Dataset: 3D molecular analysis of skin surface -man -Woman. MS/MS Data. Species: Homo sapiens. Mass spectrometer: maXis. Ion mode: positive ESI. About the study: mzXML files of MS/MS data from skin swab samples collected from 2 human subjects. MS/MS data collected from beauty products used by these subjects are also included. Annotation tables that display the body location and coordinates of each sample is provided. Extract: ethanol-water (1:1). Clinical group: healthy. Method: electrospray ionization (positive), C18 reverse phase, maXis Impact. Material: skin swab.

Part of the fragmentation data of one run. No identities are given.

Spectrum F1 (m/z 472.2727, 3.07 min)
<peaks>
166.8264		10
181.0801		12
185.0521		11
192.0758		11
195.1276		11
211.0943		13
217.1031		10
283.1517		9
297.1526		11
307.1019		14
373.3236		10
408.6639		11
412.1840		10
455.2453		100
457.2523		17
470.2431		10
470.7241		10
470.7526		13
</peaks>

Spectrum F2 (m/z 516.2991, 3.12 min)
<peaks>
80.0652		19
133.0617		18
137.0562		19
158.1177		20
177.0583		21
211.0017		19
226.0459		17
254.1160		21
265.1670		18
305.1537		23
312.3171		18
378.1768		17
433.9943		22
497.2542		17
499.2791		100
500.2747		42
503.3086		27
510.2759		20
</peaks>

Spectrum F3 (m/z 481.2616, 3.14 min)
<peaks>
152.0134		8
181.0504		11
213.1115		8
239.0919		9
250.0867		9
258.0174		9
265.1387		14
267.1521		13
272.1447		10
315.1222		12
315.1447		10
357.3576		9
414.8223		9
456.2096		10
474.1134		9
478.2303		19
479.2383		13
481.2593		100
</peaks>

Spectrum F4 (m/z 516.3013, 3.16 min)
<peaks>
86.9999		9
133.0906		9
169.1092		9
187.1019		9
217.1079		17
239.1427		12
240.0916		8
268.1583		9
287.1546		10
297.1647		9
305.1663		10
411.2181		10
421.2320		9
434.0899		11
499.2738		100
500.2737		23
514.2674		9
516.3016		33
</peaks>

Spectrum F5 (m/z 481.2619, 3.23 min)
<peaks>
82.0814		3
121.0667		3
131.8410		3
151.0396		4
181.0427		3
199.0961		3
227.1307		3
244.0990		3
265.0978		3
267.1561		10
279.1372		4
315.1943		3
343.1226		3
385.1021		4
459.2507		4
479.2367		5
479.2704		4
481.2614		100
</peaks>

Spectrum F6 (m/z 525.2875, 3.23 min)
<peaks>
107.0546		5
183.1268		5
196.9503		6
197.1095		7
204.0804		5
206.1185		5
279.1039		5
283.1418		8
294.1651		6
307.1420		6
320.1001		5
419.2208		5
488.1760		5
522.2537		14
522.3514		5
523.2745		22
523.7736		11
525.2872		100
</peaks>

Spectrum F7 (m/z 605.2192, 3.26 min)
<peaks>
132.0811		14
133.0857		22
168.0705		13
173.0847		21
177.1169		14
181.0454		16
263.1553		14
305.1451		18
307.1615		14
313.1553		13
365.1359		20
426.0623		16
543.3057		14
587.3308		89
588.3303		30
603.2115		23
603.2876		15
605.2202		100
</peaks>

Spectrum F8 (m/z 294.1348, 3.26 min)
<peaks>
137.0937		10
143.1078		9
144.0761		10
147.0489		15
151.0411		9
160.0761		9
163.0689		9
175.0937		10
189.0455		12
197.1096		11
199.0901		10
202.0470		11
211.0687		10
239.1491		11
270.1265		10
279.1437		10
285.0877		12
294.1333		100
</peaks>

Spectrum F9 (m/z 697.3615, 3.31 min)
<peaks>
123.0079		9
133.0914		11
137.0607		9
257.2026		8
287.1507		9
353.1932		7
368.0883		8
369.2233		8
455.1811		9
489.1912		8
540.6625		9
571.1291		10
609.3286		7
631.1426		9
633.3296		8
650.8549		10
685.4710		9
697.3574		100
</peaks>

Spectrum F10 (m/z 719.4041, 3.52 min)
<peaks>
129.0599		11
133.0876		42
221.1264		11
287.1387		14
305.1590		20
349.1870		16
377.2176		13
437.2497		16
439.2428		11
499.2802		12
560.2045		11
569.3212		19
584.0879		12
631.3502		12
632.3541		14
701.3849		14
717.3697		12
719.3995		100
</peaks>

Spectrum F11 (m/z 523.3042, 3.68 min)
<peaks>
195.1241		6
198.1167		4
281.1592		4
288.1437		6
294.1627		6
305.1494		5
338.1938		5
343.1078		4
419.2344		4
450.2569		4
480.2781		6
501.2942		9
501.7639		4
503.6130		5
508.5970		6
520.7875		5
521.7766		4
523.3005		100
</peaks>

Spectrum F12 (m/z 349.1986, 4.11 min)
<peaks>
105.0786		39
121.0601		56
127.8472		45
129.0630		62
135.8219		40
165.0522		62
193.0674		38
223.1765		45
234.0486		62
235.1521		56
239.0857		43
260.1802		49
295.2002		90
309.0933		69
314.1667		43
331.2161		66
347.0527		64
347.1833		100
</peaks>

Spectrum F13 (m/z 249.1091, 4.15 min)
<peaks>
95.0687		10
135.0574		4
160.0533		10
161.1328		10
163.0485		7
168.0058		8
177.0849		8
179.0636		13
181.0238		11
181.1337		10
188.0615		10
205.1908		13
230.1733		12
231.0861		10
232.1038		9
233.1876		11
247.1261		10
249.1106		100
</peaks>

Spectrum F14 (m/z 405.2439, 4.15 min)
<peaks>
131.0468		14
142.0335		18
155.0023		15
155.1114		14
189.0235		15
206.0727		14
229.0453		16
231.1194		14
233.1147		21
272.1188		15
307.1403		15
310.1824		14
321.2013		14
343.0708		15
348.0805		14
355.1791		14
362.3796		14
405.2440		100
</peaks>

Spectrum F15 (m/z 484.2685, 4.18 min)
<peaks>
151.1193		85
166.0843		63
177.1109		62
213.2572		49
221.1313		55
232.1274		55
241.1538		49
265.1316		59
301.8440		72
302.1761		64
442.0592		64
453.5318		66
459.2678		99
469.1607		61
481.2608		50
482.5240		60
482.7469		82
484.2722		100
</peaks>

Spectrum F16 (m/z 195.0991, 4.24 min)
<peaks>
151.1487		45
153.0338		31
165.8356		35
193.1291		40
195.0984		100
</peaks>

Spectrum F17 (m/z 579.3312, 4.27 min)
<peaks>
146.0705		20
207.1684		25
253.1082		19
263.1227		23
267.0730		20
335.1796		23
353.2087		20
439.2263		20
452.4386		24
503.2284		26
515.9478		19
525.2344		20
537.9409		20
562.6570		21
572.0341		38
577.3345		31
577.6220		23
579.3347		100
</peaks>

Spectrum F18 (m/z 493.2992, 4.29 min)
<peaks>
98.0709		23
131.0810		22
218.1504		24
229.0423		28
256.1476		23
286.9927		29
294.7592		24
297.1080		24
311.2033		29
325.1693		22
398.3253		28
440.2949		26
457.5034		29
474.3523		28
477.2394		27
491.1862		22
491.2736		30
493.2947		100
</peaks>

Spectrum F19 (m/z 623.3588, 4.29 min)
<peaks>
137.0680		23
188.8757		24
251.0857		24
261.1763		28
337.2050		21
379.1895		23
396.2980		21
475.1676		25
581.3210		26
600.5476		29
603.8102		24
605.7142		20
606.3365		35
615.7778		28
621.2246		22
621.3162		21
621.3795		28
623.3633		100
</peaks>

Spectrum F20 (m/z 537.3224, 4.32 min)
<peaks>
88.1249		36
109.0657		29
231.8341		29
238.9458		32
261.1443		34
332.9316		38
353.2014		29
369.1017		36
371.0276		29
387.9429		34
433.1659		31
485.3041		34
498.4938		36
534.2729		41
534.9402		29
535.3170		30
535.3237		55
537.3168		100
</peaks>

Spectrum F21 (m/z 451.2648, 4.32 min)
<peaks>
139.0699		23
163.1095		20
177.0585		17
187.0176		19
217.0934		30
217.1169		23
230.0888		17
239.0989		18
253.1423		20
289.1077		17
298.9257		17
374.7133		20
395.1619		22
399.2078		22
415.2447		17
449.2069		28
449.2535		50
451.2638		100
</peaks>

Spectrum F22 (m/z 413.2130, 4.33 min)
<peaks>
95.0823		10
107.0834		9
127.0742		9
147.1188		9
153.0879		11
158.1003		9
175.0251		9
176.1063		10
209.1095		9
223.1289		9
273.1079		10
325.1658		14
333.3820		12
359.2493		9
378.9942		12
392.1724		12
411.2294		10
413.2119		100
</peaks>

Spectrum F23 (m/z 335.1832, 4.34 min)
<peaks>
139.1168		21
145.1003		16
224.1349		17
225.1123		17
240.0670		18
243.1514		17
251.1677		21
251.7358		20
264.0760		18
277.1421		18
277.1767		24
285.3530		18
306.1609		16
322.8550		18
333.1672		17
333.2044		22
333.2512		20
335.1838		100
</peaks>

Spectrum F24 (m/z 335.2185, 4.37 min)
<peaks>
92.8999		20
105.0684		24
167.0706		20
169.2075		27
221.0378		24
221.0851		26
225.1058		34
227.1155		25
239.1241		27
253.0195		22
261.1409		25
291.1176		20
295.0701		22
318.2437		22
333.1203		22
333.1602		52
333.2002		35
335.2207		100
</peaks>

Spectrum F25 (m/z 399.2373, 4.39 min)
<peaks>
181.1201		16
195.1136		16
196.1269		19
203.0806		15
205.9468		18
223.0841		19
261.0668		18
289.1613		18
293.1858		16
297.2141		21
361.1335		19
362.2846		15
363.2096		26
381.2096		18
384.1414		39
397.2294		16
397.2711		16
399.2336		100
</peaks>

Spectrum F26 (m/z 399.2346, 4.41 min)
<peaks>
98.0275		34
121.0972		31
147.0849		31
161.0266		41
187.0828		25
204.0376		26
221.0436		26
234.0545		32
267.1152		30
282.9808		25
284.1169		30
289.1782		28
328.0719		25
336.2735		25
361.2588		31
367.2110		28
383.2642		26
399.2355		100
</peaks>

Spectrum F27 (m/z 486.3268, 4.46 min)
<peaks>
103.0744		17
160.1087		20
167.0656		18
191.1199		22
209.1153		17
225.1433		17
249.1751		18
279.9491		15
289.1524		17
297.1012		16
325.1469		43
325.2053		18
326.1366		17
385.2817		18
439.4643		15
470.2735		16
483.2868		16
486.3260		100
</peaks>

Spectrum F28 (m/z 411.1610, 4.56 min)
<peaks>
125.0985		27
154.8314		22
160.0557		33
185.9873		22
191.0695		25
227.1335		19
235.0879		21
237.1063		19
253.1145		30
273.0552		27
274.2042		22
323.2197		22
349.1879		21
351.1917		23
370.0887		25
391.1678		21
409.1840		21
411.1618		100
</peaks>

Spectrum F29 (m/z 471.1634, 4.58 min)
<peaks>
143.0887		24
151.0581		22
153.0904		18
177.1088		18
181.0533		18
189.0782		22
201.1340		21
243.1700		17
254.0623		19
255.2342		17
261.1135		86
274.1121		17
288.1403		21
437.2515		19
452.2102		19
457.1375		18
469.2379		17
471.1615		100
</peaks>

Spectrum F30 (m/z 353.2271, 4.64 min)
<peaks>
166.9063		20
207.0828		33
207.1687		20
209.1242		20
239.1073		31
240.1537		28
242.7329		22
264.3255		24
273.1511		22
282.0848		21
291.1928		26
307.2070		20
315.1345		22
317.2155		24
333.2008		27
351.1476		24
351.2184		45
353.2289		100
</peaks>

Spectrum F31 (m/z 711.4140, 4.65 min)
<peaks>
194.0867		32
203.0583		29
243.1083		27
286.1609		36
373.1934		29
481.2007		27
490.2543		28
495.0342		36
504.7798		28
545.3207		27
561.2897		30
561.3368		27
574.8137		27
591.5397		30
696.4128		37
708.6198		33
709.7329		30
711.4198		100
</peaks>

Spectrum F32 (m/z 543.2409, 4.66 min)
<peaks>
159.8647		12
176.0960		11
219.0600		13
237.0884		13
243.1610		15
269.1135		11
309.2057		13
322.7660		11
329.1478		11
340.2276		11
384.2320		12
389.1438		12
480.9890		11
493.3264		12
507.5039		17
540.2339		14
541.2059		12
543.2390		100
</peaks>

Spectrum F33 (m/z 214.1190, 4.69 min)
<peaks>
165.1418		31
177.0162		32
177.1301		23
195.1334		34
214.1200		100
</peaks>

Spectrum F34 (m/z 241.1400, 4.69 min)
<peaks>
105.0307		49
134.9651		48
153.0930		31
156.0102		41
159.9729		20
163.0762		42
167.1017		35
198.9161		24
207.0741		33
239.0894		31
239.1183		21
241.1413		100
</peaks>

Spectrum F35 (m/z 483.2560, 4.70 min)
<peaks>
138.1023		40
167.1017		37
241.0272		38
241.1416		44
251.0387		48
267.1514		39
275.1909		37
291.1893		37
312.0855		42
421.1794		39
459.1657		39
463.3163		41
470.7488		49
481.2384		100
481.2739		41
481.2831		37
481.3019		63
483.2581		44
</peaks>

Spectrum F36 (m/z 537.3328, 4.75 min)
<peaks>
153.1568		28
191.0676		29
237.8057		39
243.1544		30
271.1150		33
307.1367		30
321.1905		30
352.1808		27
397.2098		32
419.2469		34
427.2130		28
430.1594		29
447.2885		28
477.2176		31
483.4379		32
499.1948		30
521.3517		29
535.3118		100
</peaks>

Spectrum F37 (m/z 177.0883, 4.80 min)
<peaks>
95.0881		27
123.0279		17
136.0562		18
141.0437		27
151.0825		32
158.0076		35
158.1077		26
175.1224		19
177.0916		100
</peaks>

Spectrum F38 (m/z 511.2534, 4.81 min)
<peaks>
168.0703		18
212.1395		23
231.0709		20
249.1566		21
250.1152		21
253.1683		18
261.2470		20
273.1440		17
284.1640		21
289.0836		25
295.1659		21
379.6725		19
418.4139		17
445.2870		19
465.0952		19
508.2594		34
509.2425		20
511.2512		100
</peaks>

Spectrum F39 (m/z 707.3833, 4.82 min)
<peaks>
141.0721		43
163.1170		46
179.1115		38
225.1073		44
269.0673		44
365.1392		100
365.1925		63
376.0164		43
442.2849		38
526.2704		41
535.3082		55
552.7020		40
579.7909		38
591.2676		51
618.3784		46
631.4387		50
704.3918		49
704.8889		100
</peaks>

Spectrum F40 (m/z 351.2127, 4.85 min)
<peaks>
181.1179		12
185.0822		12
193.1175		10
211.0658		11
217.2023		11
219.1514		12
223.0847		11
239.0877		10
281.1363		11
286.1543		13
289.1857		12
311.2354		13
333.2011		10
333.2372		12
342.1946		10
349.1988		52
349.4043		11
351.2148		100
</peaks>

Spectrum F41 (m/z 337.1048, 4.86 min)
<peaks>
107.1351		21
119.0887		13
142.0812		13
151.0730		15
160.1820		15
183.1001		14
183.1647		14
212.0587		19
245.0704		20
247.1343		15
254.9390		12
271.2007		13
301.1912		16
308.2231		12
320.1895		13
335.1719		23
335.2242		13
337.1065		100
</peaks>

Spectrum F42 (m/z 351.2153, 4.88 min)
<peaks>
121.0667		39
139.0770		39
144.0904		33
154.0820		35
158.1054		31
177.0480		39
189.1057		36
210.1903		34
243.1143		34
256.2274		39
257.1522		30
260.2093		35
261.0993		29
291.1858		35
310.8490		29
311.2422		40
333.2478		29
349.1985		100
</peaks>

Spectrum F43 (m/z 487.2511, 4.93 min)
<peaks>
110.1074		38
163.0103		35
195.0665		42
198.0998		42
213.1118		43
231.1738		41
234.1581		32
245.1362		82
261.1109		72
299.1906		39
368.9983		31
390.6563		44
433.2651		34
441.2643		30
469.2370		100
470.2474		40
470.3295		33
485.2794		69
</peaks>

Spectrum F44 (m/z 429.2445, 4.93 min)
<peaks>
102.0586		59
147.0427		63
175.9663		60
235.1215		66
239.1581		62
282.1545		63
293.1724		57
345.3343		57
352.1696		87
375.2257		76
377.0863		62
383.2372		59
395.2273		57
413.2716		71
426.2605		74
427.1997		100
427.2847		68
429.2415		96
</peaks>

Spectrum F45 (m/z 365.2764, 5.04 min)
<peaks>
221.0289		26
227.0345		28
241.2309		40
243.0675		28
262.2131		44
267.1153		28
289.1851		37
291.6918		28
299.2043		29
307.2781		28
317.1370		26
318.1657		28
321.2832		27
336.0583		33
341.1675		28
346.3522		25
363.1737		25
365.2768		100
</peaks>

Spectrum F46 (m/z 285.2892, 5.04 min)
<peaks>
125.0117		13
161.1226		11
175.0224		12
188.0014		10
219.1745		10
239.7648		12
240.2327		29
241.2307		29
243.2413		10
244.2232		12
248.1487		11
253.1778		10
258.2447		10
267.1966		12
272.9829		13
283.1383		10
283.1852		13
285.2885		100
</peaks>

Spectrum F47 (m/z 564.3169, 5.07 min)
<peaks>
219.0953		19
239.1614		21
273.1345		21
377.2223		22
415.2234		20
467.2703		23
503.1844		20
514.6652		19
517.1426		19
531.8287		21
558.2521		24
561.2856		20
561.3346		34
561.4921		20
562.1054		25
562.3331		25
562.4263		20
564.3123		100
</peaks>

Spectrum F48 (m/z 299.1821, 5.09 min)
<peaks>
111.0765		7
180.0131		9
187.1647		5
191.1777		7
192.2442		7
199.0311		6
205.1538		7
207.1427		7
228.9461		6
239.2383		6
240.2275		19
241.2404		13
241.2620		9
254.2083		7
257.2457		17
258.2448		6
288.1573		8
299.1837		100
</peaks>

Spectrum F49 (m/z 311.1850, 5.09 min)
<peaks>
131.9735		29
135.0945		29
138.9995		31
149.1416		24
163.1146		26
179.0291		33
179.1010		27
220.0891		30
223.0785		24
252.0171		26
257.1936		25
271.2594		27
275.8846		29
277.0263		26
277.1787		26
309.1913		45
309.2194		26
311.1813		100
</peaks>

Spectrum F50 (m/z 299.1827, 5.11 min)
<peaks>
99.0450		28
140.1163		21
151.0728		18
157.0185		17
184.9411		20
199.0282		17
201.0776		27
215.7757		17
236.2307		28
239.2473		22
240.2328		30
256.0011		19
257.2518		46
285.1211		21
289.1243		24
289.1750		20
297.1560		18
299.1805		100
</peaks>

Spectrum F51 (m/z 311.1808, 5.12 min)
<peaks>
91.0504		67
131.0878		82
157.9001		79
207.1426		72
230.8864		60
245.0763		86
263.0711		39
265.0699		100
271.2822		65
273.1869		70
277.1719		51
283.1383		79
293.2133		65
295.1831		82
309.1177		79
309.1947		68
</peaks>

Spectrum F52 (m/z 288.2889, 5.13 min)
<peaks>
123.0478		4
128.0858		4
135.1153		6
149.1342		6
160.0684		5
191.0841		4
191.7836		5
195.8902		5
203.1829		6
222.1904		5
226.7708		5
248.1425		6
254.2556		7
263.1196		4
268.1475		6
272.2566		12
273.2560		5
288.2898		100
</peaks>

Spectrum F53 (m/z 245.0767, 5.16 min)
<peaks>
108.0702		93
114.0623		67
165.1621		100
165.8739		84
203.0466		98
229.1386		88
</peaks>

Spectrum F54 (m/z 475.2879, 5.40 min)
<peaks>
103.0746		18
104.9685		16
171.1290		16
183.0460		25
232.1403		17
245.1543		21
302.2592		16
324.1224		27
361.2025		21
370.1426		21
374.6749		19
376.1982		20
405.2193		16
419.3227		18
445.7327		21
455.2714		18
473.7026		20
475.2879		100
</peaks>

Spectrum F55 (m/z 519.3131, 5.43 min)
<peaks>
141.9886		22
171.1378		21
173.0979		25
175.1517		26
183.0434		24
187.1185		22
245.1420		24
329.1513		21
361.1989		23
391.2234		24
401.1949		22
421.2529		22
423.7239		34
481.2005		21
483.2766		21
516.6177		21
517.2870		25
519.3127		100
</peaks>

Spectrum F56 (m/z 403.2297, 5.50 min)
<peaks>
123.0809		7
171.1348		11
217.0992		6
222.1488		6
241.1041		6
283.0846		5
292.1814		5
311.3788		7
330.1879		6
336.1714		8
366.2886		6
371.2228		6
380.6697		6
392.7458		6
400.2133		6
401.2135		9
401.7119		5
403.2291		100
</peaks>

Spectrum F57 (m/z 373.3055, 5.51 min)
<peaks>
91.0576		12
123.1184		12
131.0855		12
223.0693		9
233.1115		9
250.3103		10
253.2139		26
254.2463		100
255.2541		19
256.2412		12
257.7938		10
286.1772		9
294.7488		10
371.2251		10
371.2650		9
371.3532		10
371.8021		9
373.3081		80
</peaks>

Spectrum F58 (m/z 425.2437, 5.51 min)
<peaks>
97.0310		16
133.0847		28
171.1400		25
172.1405		14
187.1074		15
251.1518		13
360.2102		14
409.1467		16
414.2328		14
416.6935		14
417.2462		16
419.1877		14
422.2306		28
422.2905		14
423.2277		98
423.2784		15
423.7261		42
425.2410		100
</peaks>

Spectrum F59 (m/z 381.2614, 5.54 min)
<peaks>
119.0928		22
221.0318		33
249.1340		23
264.0986		28
269.1783		23
307.1401		25
341.1233		28
341.1747		25
341.2520		25
345.2491		29
361.2286		24
363.2514		24
366.0868		23
379.2020		23
379.2420		38
379.2847		26
379.6918		35
381.2567		100
</peaks>

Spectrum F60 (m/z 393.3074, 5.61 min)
<peaks>
105.0744		16
109.9194		14
128.8910		27
132.0648		19
139.1166		19
145.0618		18
156.0744		18
169.8007		28
223.0840		20
225.1847		17
272.1118		22
276.1949		17
294.2225		23
349.1837		23
356.2860		17
380.1686		26
391.2179		18
393.3107		100
</peaks>

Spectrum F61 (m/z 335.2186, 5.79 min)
<peaks>
105.0685		9
137.9948		12
149.9911		10
155.1066		10
181.1552		11
211.0569		10
217.0818		9
273.1674		10
275.1876		10
283.8423		9
307.1615		9
317.2224		9
319.2249		9
325.6723		13
333.1574		9
333.1949		18
333.3242		12
335.2184		100
</peaks>

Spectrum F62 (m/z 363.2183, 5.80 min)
<peaks>
193.0952		88
201.1552		81
223.7956		71
226.8759		76
251.9193		69
263.8564		73
301.0770		73
301.9030		69
305.0825		88
306.1298		100
326.1789		81
343.2532		73
345.1794		73
354.1898		78
360.3115		100
360.7186		88
361.1610		78
361.6869		69
</peaks>

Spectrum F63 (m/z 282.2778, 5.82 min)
<peaks>
103.1291		9
110.0991		10
123.1207		13
141.0981		11
149.1342		9
191.1832		11
203.1801		11
223.0992		11
239.0535		9
247.2372		12
248.1143		12
252.2667		31
253.2666		10
261.2375		12
264.2646		24
265.1672		9
267.2260		11
282.2765		100
</peaks>

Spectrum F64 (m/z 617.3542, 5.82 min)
<peaks>
207.1026		21
210.1095		20
227.1250		31
261.1185		20
282.2788		100
283.2817		25
300.2913		45
301.2937		41
411.2431		38
429.2430		40
430.2501		25
532.1175		23
581.3427		24
593.6223		22
599.3268		38
600.2942		21
613.8534		31
614.3488		27
</peaks>

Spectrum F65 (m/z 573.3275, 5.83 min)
<peaks>
109.0989		26
183.1752		26
195.1138		27
261.1068		66
289.1277		26
289.1616		26
291.2026		28
316.1313		26
337.1027		100
338.1087		43
349.2997		26
413.2475		27
454.0914		29
526.1839		31
535.9212		27
556.7573		29
559.9600		41
573.3192		28
</peaks>

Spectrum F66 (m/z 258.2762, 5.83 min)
<peaks>
103.0826		80
110.0615		100
123.1163		59
135.1176		52
136.1166		72
145.9503		85
163.0714		76
183.7818		52
207.0739		41
213.1467		61
218.1681		63
223.2063		83
234.2861		43
238.2018		74
248.0986		63
256.2305		50
256.2655		94
258.2744		93
</peaks>

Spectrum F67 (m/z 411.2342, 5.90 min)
<peaks>
191.1833		22
199.1716		13
264.9989		17
265.1414		19
272.1584		17
290.1780		15
302.9171		17
332.1515		14
337.0957		14
346.2674		16
349.0804		17
385.6727		18
389.2036		21
389.6974		23
391.0895		14
408.0972		18
409.2130		18
411.2397		100
</peaks>

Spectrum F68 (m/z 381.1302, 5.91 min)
<peaks>
97.9863		13
106.9127		11
109.1094		11
144.8345		9
174.0681		13
201.0016		9
233.1210		9
253.1686		10
279.1540		11
281.1661		9
295.2176		10
311.1307		20
321.1303		10
325.2127		9
343.1344		9
361.1799		11
379.2431		43
381.1342		100
</peaks>

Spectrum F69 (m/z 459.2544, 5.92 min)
<peaks>
199.0087		10
199.1697		14
249.0339		10
285.1611		11
287.2190		11
305.1591		10
337.1188		15
380.1346		10
413.2600		9
437.2103		9
441.2899		12
441.3233		10
443.2907		10
448.7625		10
449.2485		10
456.7790		19
457.2776		12
459.2518		100
</peaks>

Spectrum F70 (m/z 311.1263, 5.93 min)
<peaks>
139.1217		18
142.9342		32
149.1296		18
153.0930		12
215.0691		16
224.8092		17
247.2031		15
250.1881		17
255.1456		15
259.2504		14
279.2273		16
293.2093		40
293.2424		19
295.2272		15
296.2994		17
309.1637		16
309.2176		15
311.1231		100
</peaks>

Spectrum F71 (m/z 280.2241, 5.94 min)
<peaks>
109.0991		13
119.0843		19
141.0983		18
142.1168		8
147.1214		20
149.0955		12
173.1320		20
183.0273		17
202.1235		9
222.1433		17
243.1983		15
260.1581		18
280.2233		100
</peaks>

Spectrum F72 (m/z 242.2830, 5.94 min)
<peaks>
174.0288		26
176.1487		30
201.1343		35
205.1968		40
207.1429		32
209.9338		15
216.1768		14
225.1675		32
225.1884		43
231.0260		31
240.0982		34
242.2849		100
</peaks>

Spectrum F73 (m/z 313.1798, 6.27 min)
<peaks>
95.0882		29
105.0440		35
133.1010		29
135.1178		39
149.0584		72
150.0570		42
153.0782		38
158.0929		40
171.0041		31
203.1859		39
221.1831		30
247.2155		39
259.2054		35
264.1669		35
282.8741		43
298.3103		28
311.2212		24
313.1773		100
</peaks>

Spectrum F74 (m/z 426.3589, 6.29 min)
<peaks>
108.0391		15
121.0995		14
146.0946		16
153.0977		20
167.0990		14
200.8011		13
224.1290		13
229.1929		14
308.2872		35
317.7541		14
323.2270		14
341.2374		14
357.1426		38
409.2193		16
418.2431		17
424.3094		15
424.7441		16
426.3573		100
</peaks>
